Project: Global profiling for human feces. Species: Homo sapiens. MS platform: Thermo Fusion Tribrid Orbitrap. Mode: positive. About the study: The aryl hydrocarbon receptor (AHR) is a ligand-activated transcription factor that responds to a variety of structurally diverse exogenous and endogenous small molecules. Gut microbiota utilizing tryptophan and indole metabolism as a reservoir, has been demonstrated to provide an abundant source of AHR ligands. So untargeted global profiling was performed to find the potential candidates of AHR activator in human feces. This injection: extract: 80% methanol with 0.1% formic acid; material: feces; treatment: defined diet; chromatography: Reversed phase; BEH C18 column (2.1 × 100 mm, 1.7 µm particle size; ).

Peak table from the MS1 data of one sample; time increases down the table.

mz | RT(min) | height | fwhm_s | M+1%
127.041 | 0.15 | 1.6e5 | 6 | -
140.071 | 0.38 | 4.3e5 | 26 | -
116.071 | 0.52 | 1.4e6 | 45 | -
122.060 | 0.52 | 1.1e5 | 22 | -
99.044 | 0.54 | 1.3e6 | 31 | -
113.035 | 0.54 | 1.2e6 | 44 | -
101.060 | 0.67 | 2.2e6 | 9 | -
99.044 | 0.67 | 1.2e6 | 9 | -
82.012 | 0.69 | 3.1e5 | 9 | -
255.939 | 0.73 | 2.5e5 | 5 | -
122.060 | 0.73 | 1.2e5 | 7 | -
83.017 | 0.75 | 1.5e6 | 5 | -
79.018 | 0.75 | 1.4e6 | 7 | -
146.030 | 0.75 | 5.9e5 | 6 | -
286.958 | 0.75 | 5.4e5 | 5 | -
90.526 | 0.75 | 4.6e5 | 5 | -
202.078 | 0.75 | 4.4e5 | 7 | -
169.046 | 0.75 | 4.0e5 | 7 | -
178.035 | 0.75 | 2.9e5 | 7 | -
173.030 | 0.75 | 2.3e5 | 7 | -
112.515 | 0.75 | 2.2e5 | 6 | -
288.956 | 0.75 | 2.2e5 | 5 | -
184.028 | 0.75 | 1.9e5 | 6 | -
187.045 | 0.75 | 1.9e5 | 6 | -
122.537 | 0.75 | 1.8e5 | 6 | -
114.039 | 0.75 | 1.8e5 | 5 | -
108.540 | 0.75 | 1.6e5 | 5 | -
90.529 | 0.75 | 1.6e5 | 8 | -
134.045 | 0.75 | 1.5e5 | 7 | -
85.537 | 0.75 | 1.4e5 | 6 | -
91.014 | 0.75 | 1.1e5 | 6 | -
83.536 | 0.76 | 2.0e6 | 7 | -
81.521 | 0.76 | 2.0e6 | 8 | -
83.038 | 0.76 | 1.8e6 | 7 | -
101.025 | 0.76 | 1.8e6 | 6 | -
186.061 | 0.76 | 1.1e6 | 7 | -
190.035 | 0.76 | 8.2e5 | 6 | -
111.006 | 0.76 | 6.8e5 | 6 | -
113.532 | 0.76 | 6.7e5 | 6 | -
142.035 | 0.76 | 6.6e5 | 6 | -
129.015 | 0.76 | 6.5e5 | 6 | -
97.992 | 0.76 | 6.5e5 | 7 | -
105.003 | 0.76 | 6.4e5 | 7 | -
166.035 | 0.76 | 5.7e5 | 7 | -
213.024 | 0.76 | 5.5e5 | 6 | -
80.540 | 0.76 | 5.5e5 | 6 | -
145.035 | 0.76 | 5.5e5 | 7 | -
178.280 | 0.76 | 5.1e5 | 5 | -
161.030 | 0.76 | 4.7e5 | 7 | -
143.997 | 0.76 | 4.6e5 | 6 | -
156.014 | 0.76 | 4.4e5 | 7 | -
91.543 | 0.76 | 4.1e5 | 7 | -
158.030 | 0.76 | 4.0e5 | 7 | -
104.035 | 0.76 | 4.0e5 | 7 | -
231.035 | 0.76 | 3.9e5 | 6 | -
103.123 | 0.76 | 3.9e5 | 6 | -
143.019 | 0.76 | 3.8e5 | 6 | -
136.024 | 0.76 | 3.8e5 | 6 | -
111.558 | 0.76 | 3.6e5 | 7 | -
80.035 | 0.76 | 3.5e5 | 7 | -
229.056 | 0.76 | 3.4e5 | 7 | -
132.998 | 0.76 | 3.2e5 | 6 | -
102.970 | 0.76 | 3.1e5 | 6 | -
209.077 | 0.76 | 2.7e5 | 6 | -
171.014 | 0.76 | 2.7e5 | 6 | -
89.545 | 0.76 | 2.4e5 | 7 | -
167.019 | 0.76 | 2.3e5 | 6 | -
97.045 | 0.76 | 2.3e5 | 5 | -
78.037 | 0.76 | 2.3e5 | 6 | -
200.077 | 0.76 | 2.1e5 | 6 | -
235.045 | 0.76 | 2.0e5 | 5 | -
150.040 | 0.76 | 2.0e5 | 6 | -
115.537 | 0.76 | 2.0e5 | 6 | -
105.042 | 0.76 | 1.9e5 | 6 | -
208.045 | 0.76 | 1.9e5 | 5 | -
159.014 | 0.76 | 1.9e5 | 6 | -
172.046 | 0.76 | 1.9e5 | 5 | -
196.045 | 0.76 | 1.8e5 | 6 | -
115.024 | 0.76 | 1.8e5 | 6 | -
103.552 | 0.76 | 1.8e5 | 6 | -
129.576 | 0.76 | 1.7e5 | 6 | -
242.995 | 0.76 | 1.6e5 | 5 | -
198.061 | 0.76 | 1.5e5 | 6 | -
116.035 | 0.76 | 1.5e5 | 8 | -
115.495 | 0.76 | 1.4e5 | 5 | -
197.029 | 0.76 | 1.4e5 | 6 | -
140.056 | 0.76 | 1.4e5 | 7 | -
96.030 | 0.76 | 1.4e5 | 5 | -
184.046 | 0.76 | 1.3e5 | 6 | -
117.042 | 0.76 | 1.2e5 | 6 | -
106.050 | 0.76 | 1.1e5 | 6 | -
91.545 | 0.76 | 1.0e5 | 5 | -
96.529 | 0.76 | 1.0e5 | 8 | -
382.928 | 0.78 | 2.2e6 | 5 | 42
239.967 | 0.78 | 2.2e6 | 6 | -
216.951 | 0.78 | 2.1e6 | 6 | 10
110.011 | 0.78 | 2.1e6 | 6 | -
110.011 | 0.78 | 2.0e6 | 5 | -
218.984 | 0.78 | 1.9e6 | 6 | -
124.024 | 0.78 | 1.3e6 | 6 | 12
